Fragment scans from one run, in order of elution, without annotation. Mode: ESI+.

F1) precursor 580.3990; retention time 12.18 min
564.482:6 563.444:29 562.450:100 561.343:7 560.396:8 551.456:3 550.520:6 546.544:5 546.308:5 545.497:24 544.487:65 535.389:5 534.468:10 533.430:4 532.429:13 527.456:4 526.522:5 519.461:4 518.491:16 435.378:3 435.145:3 397.204:3 375.220:3 335.126:3 324.305:3 314.271:6 294.166:3 268.211:4

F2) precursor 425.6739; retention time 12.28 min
409.250:5 408.277:26 407.243:100 398.331:3 397.284:11 390.272:4 389.250:7 381.300:3 380.310:3 379.262:7 371.227:3 355.238:3 339.213:3 337.162:3 325.190:5 310.178:3 309.205:4 301.159:4 295.183:3 283.140:3 267.169:2 231.104:13 229.091:2 213.066:6 193.118:3 189.063:12 187.050:3 175.146:5

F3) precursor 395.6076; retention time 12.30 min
379.325:6 378.299:27 377.323:100 376.267:6 353.165:6 349.171:9 337.341:8 335.121:11 326.146:6 325.192:14 312.202:20 311.183:84 308.053:6 307.190:23 297.206:8 295.224:7 293.196:30 271.145:14 270.126:11 269.134:45 253.140:10 252.114:8 251.167:32 241.121:5 227.207:5 225.151:11 215.108:11 201.152:6

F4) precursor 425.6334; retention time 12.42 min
409.264:15 408.248:34 407.227:100 406.303:14 398.301:4 397.245:8 389.188:7 381.247:5 380.278:5 379.317:7 337.193:6 322.151:4 321.148:5 313.229:4 311.106:5 309.222:5 303.163:5 302.154:4 301.095:19 285.086:14 283.126:6 281.136:5 267.181:4 257.064:5 231.095:10 227.119:5 211.067:4 189.046:7

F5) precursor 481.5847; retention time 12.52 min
465.374:3 464.267:3 463.185:3 462.168:3 453.380:5 453.308:31 451.308:2 449.200:2 445.132:2 439.022:1 422.291:1 420.363:1 407.103:2 406.051:1 383.245:2 357.171:3 356.178:26 355.184:100 351.149:1 310.122:1 203.178:1

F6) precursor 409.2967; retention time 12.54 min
392.447:10 391.256:60 390.298:33 389.211:43 379.210:12 351.271:12 319.115:22 297.202:13 285.157:20 283.117:36 282.093:29 281.121:13 269.107:13 267.109:28 265.080:31 264.066:23 263.096:100 249.129:19 241.122:13 238.156:11 237.083:41 227.162:11 225.107:25 223.042:16 211.067:25 199.093:14 189.072:17 173.130:10

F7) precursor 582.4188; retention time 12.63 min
574.332:9 564.423:34 534.299:14 533.187:7 532.194:10 522.446:17 516.241:14 489.222:11 476.159:12 461.127:9 449.303:9 426.366:8 387.217:7 356.272:8 328.305:8 326.407:17 311.244:10 302.072:100 284.061:19 274.029:12 270.980:13 249.022:9 242.062:9 228.975:8 228.054:34 213.981:25 211.022:9 198.978:35

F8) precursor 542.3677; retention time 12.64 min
524.315:30 523.294:17 511.214:8 510.227:7 493.265:9 492.302:17 482.248:10 466.398:7 282.049:8 280.112:9 279.209:9 264.079:19 263.198:95 262.116:11 261.128:9 249.059:16 247.997:100 246.079:8 245.224:33 229.957:9 220.033:16 208.114:19 202.083:11 190.019:11 179.095:11 178.076:26 175.061:8 161.051:49

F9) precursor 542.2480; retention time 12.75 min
524.277:14 523.288:14 522.261:8 511.291:11 510.276:11 509.138:8 282.069:21 280.061:10 263.196:43 262.128:38 261.186:100 249.081:24 248.011:74 246.075:20 245.224:17 243.170:37 236.038:9 231.124:8 230.002:11 208.066:16 205.013:10 187.092:12 179.075:14 178.081:35 175.168:11 173.134:11 163.192:8 161.049:54

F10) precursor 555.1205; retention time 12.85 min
538.428:4 537.472:7 536.461:19 520.377:2 518.444:5 515.178:1 393.174:2 355.341:1 300.265:9 299.217:14 298.261:100 282.229:10 265.192:1

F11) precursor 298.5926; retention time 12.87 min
289.739:11 282.239:13 281.028:44 280.216:23 279.273:60 279.076:42 270.199:28 268.178:16 261.191:11 257.208:12 256.210:43 253.137:34 251.271:43 227.116:92 223.053:100 214.209:52 212.196:12 210.083:15 193.991:20 189.209:23 186.147:32 173.215:40 172.929:38 149.110:16 145.015:10 129.173:36

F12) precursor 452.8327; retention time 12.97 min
406.711:1 314.314:2 313.373:21 312.362:100 310.310:11 184.211:6 172.203:9

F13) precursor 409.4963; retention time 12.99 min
393.233:10 392.295:26 391.262:100 390.273:7 373.242:11 366.245:8 365.246:45 321.182:18 310.143:7 307.182:29 295.225:7 289.134:9 285.150:25 284.119:38 283.232:10 268.103:10 267.115:37 266.088:9 265.142:20 251.079:7 249.056:7 239.130:10 237.093:7 225.128:9 223.081:23 199.116:8 187.095:10 173.081:6

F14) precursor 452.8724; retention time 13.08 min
450.676:3 435.316:9 434.868:3 434.297:3 433.278:7 432.882:2 432.687:3 432.421:5 432.061:5 431.205:2 430.842:2 413.167:22 411.188:26 410.357:4 408.269:2 392.230:3 353.928:2 339.068:2 337.115:3 325.123:19 313.357:23 312.346:100 311.384:4 311.116:5 309.126:25 297.112:3 295.088:10 172.168:4

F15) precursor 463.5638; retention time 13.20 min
454.022:2 447.246:3 446.252:8 445.481:3 445.240:11 436.242:2 430.144:3 420.361:2 419.268:4 404.303:2 403.263:2 393.248:2 391.267:7 385.234:2 379.189:2 359.244:2 357.274:3 356.122:16 355.209:100 351.178:2 325.211:2 305.053:2 299.053:2 291.053:2 271.053:2 251.018:2 225.084:2 199.084:2

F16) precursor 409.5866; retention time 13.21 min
393.204:15 392.261:25 391.255:100 373.109:11 322.159:12 321.119:26 303.078:9 296.207:12 289.081:9 285.142:12 279.138:15 268.012:21 267.117:67 266.097:49 265.158:58 250.048:17 249.185:53 237.065:10 224.986:13 223.125:10 213.105:11 211.073:26 207.121:13 195.022:13 189.069:15 171.190:11 169.991:12 125.129:82

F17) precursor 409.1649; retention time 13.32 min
391.193:14 366.235:20 365.256:100 363.389:11 284.080:14 283.147:94 282.077:12 281.107:35 269.127:12 268.160:64 267.175:20 265.048:38 263.085:10 256.060:13 255.084:56 254.107:11 247.174:9 239.110:15 227.118:10 226.145:10 225.097:24 221.117:9 211.104:10 209.097:14 189.048:16 185.056:10 173.061:13 171.074:10

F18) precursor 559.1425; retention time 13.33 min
543.277:8 542.243:8 541.601:4 541.261:4 540.312:10 539.242:6 528.379:4 526.167:4 525.175:6 524.146:9 523.387:8 516.158:6 480.490:6 479.271:28 471.209:6 443.179:5 440.305:26 439.339:100 437.236:11 391.366:4 333.139:4 302.051:18 271.039:6 243.039:7 239.033:11 226.992:6 214.000:8 177.130:5

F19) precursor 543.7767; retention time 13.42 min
527.216:5 526.335:11 512.200:17 469.253:5 411.358:8 280.068:8 265.160:22 263.203:27 261.976:5 248.988:26 248.024:100 245.163:22 234.099:5 231.043:16 230.015:21 220.071:8 208.056:48 205.914:5 204.092:8 202.093:8 189.012:13 188.166:5 187.088:5 178.062:42 174.080:6 167.090:5 162.045:15 161.037:50

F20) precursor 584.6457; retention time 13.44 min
568.438:32 567.490:26 566.481:100 565.378:18 565.156:14 564.523:13 549.383:9 548.372:16 547.454:7 535.317:12 526.466:8 508.484:19 501.240:7 491.257:8 469.392:8 417.219:8 371.165:8 328.363:17 311.180:10 302.038:46 284.072:15 283.166:13 271.117:9 270.940:12 255.897:8 255.063:15 228.026:10 214.045:14

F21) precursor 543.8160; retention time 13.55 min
527.268:25 526.307:30 525.295:58 524.193:33 509.321:15 507.295:22 499.333:13 497.295:14 496.357:18 486.313:13 485.340:23 483.310:13 475.298:13 417.131:17 284.258:12 283.200:23 265.308:21 263.134:58 261.975:14 248.996:14 247.978:100 245.200:30 220.078:17 208.055:16 204.130:15 178.050:54 175.042:13 161.061:52

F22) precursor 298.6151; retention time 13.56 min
282.272:65 280.951:90 279.296:58 270.116:64 268.178:46 251.084:72 242.116:47 241.108:68 240.897:57 226.959:82 225.131:37 213.209:84 211.084:42 199.037:61 183.084:48 180.990:54 165.092:51 159.033:57 135.116:100 116.111:88 114.052:30 109.083:87

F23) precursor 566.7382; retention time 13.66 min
549.515:2 548.445:10 547.383:2 521.306:2 509.117:6 508.282:3 507.212:10 491.124:2 489.207:3 434.141:2 433.234:4 417.157:4 415.198:6 389.219:9 388.706:14 388.207:34 387.712:31 387.236:100 386.780:2 386.263:3 385.763:6 359.153:3 342.320:15 341.291:66 328.746:2 268.212:2 255.097:5 254.081:3

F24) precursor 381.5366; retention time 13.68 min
364.237:26 363.306:23 363.137:100 362.755:18 362.365:13 361.115:13 354.084:18 351.272:7 339.024:28 338.178:12 325.991:34 321.084:26 320.255:31 316.279:26 316.089:29 281.142:5 266.270:5 241.150:11 215.115:31 208.116:11 189.177:6 183.053:23 173.052:8 162.948:5 159.084:9 155.053:15 129.959:49 124.958:6

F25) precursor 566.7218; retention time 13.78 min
551.311:100 550.942:8 550.489:13 549.466:20 548.493:48 547.235:4 537.538:4 522.416:7 519.432:7 507.322:3 493.308:4 463.434:4 463.079:3 449.398:4 439.185:3 412.353:3 388.195:4 387.242:12 357.284:3 356.930:3 355.166:3 341.283:9 327.164:19 313.350:4 313.017:3 309.223:4 227.043:3 225.162:3

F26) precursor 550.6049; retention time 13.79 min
539.600:4 534.353:8 533.352:8 532.306:17 522.459:4 515.239:5 514.450:6 507.399:8 507.158:5 505.233:3 504.470:9 433.242:5 423.350:5 419.260:3 393.108:4 313.168:5 308.256:3 301.267:7 300.230:27 298.298:7 297.244:21 296.255:71 295.240:15 294.258:100 283.222:4 280.141:5 265.164:3 252.221:3

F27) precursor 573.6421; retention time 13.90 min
557.314:67 556.318:49 555.402:100 555.145:46 554.350:57 546.346:68 535.378:26 529.248:26 528.250:41 504.428:28 501.596:24 459.123:29 455.243:65 447.207:42 433.273:27 399.294:24 389.324:29 377.157:60 371.269:26 330.218:31 306.991:28 301.022:26 298.272:24 295.193:27 277.897:32 235.086:41 227.209:28 215.136:27

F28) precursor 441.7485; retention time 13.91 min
423.344:33 423.060:50 417.944:25 412.293:50 411.297:100 395.306:20 369.172:23 345.148:51 337.255:20 335.168:44 309.084:31 299.213:21 291.155:21 288.172:23 287.226:29 283.178:42 263.009:35 247.149:54 240.976:23 235.126:55 233.138:43 217.242:25 215.169:36 177.211:32 175.024:19 173.166:33 160.999:19 149.135:47

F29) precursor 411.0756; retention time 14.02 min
394.279:4 393.187:6 392.227:9 391.278:23 340.161:6 339.165:28 325.178:5 321.154:8 313.171:6 311.155:5 307.129:5 297.131:4 287.130:14 286.135:21 285.154:100 284.150:9 283.184:24 269.134:7 267.150:10 257.200:7 243.087:5 231.121:7 229.120:7 217.075:8 215.091:6 189.079:13 173.154:5 133.134:8

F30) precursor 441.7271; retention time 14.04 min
425.249:16 424.328:64 423.281:100 422.333:44 410.274:13 385.202:13 383.233:31 357.258:14 353.319:18 346.238:24 345.214:53 331.117:33 315.199:62 313.200:18 311.149:17 301.073:17 287.127:15 283.253:15 271.116:16 241.026:15 217.004:19 215.152:26 199.017:17 191.119:17 185.102:13 173.095:18 161.056:13 149.057:15

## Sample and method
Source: Fungi
Acquired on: amaZon X
Preparation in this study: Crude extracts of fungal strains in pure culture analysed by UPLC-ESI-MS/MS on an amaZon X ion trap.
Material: crude extract of pure fungal culture
Method: UPLC-ESI-MS/MS, amaZon X
Setting: root endosphere isolate
Title: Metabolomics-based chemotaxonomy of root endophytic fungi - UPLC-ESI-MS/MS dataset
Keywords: Endophytes, Fungi
Accession: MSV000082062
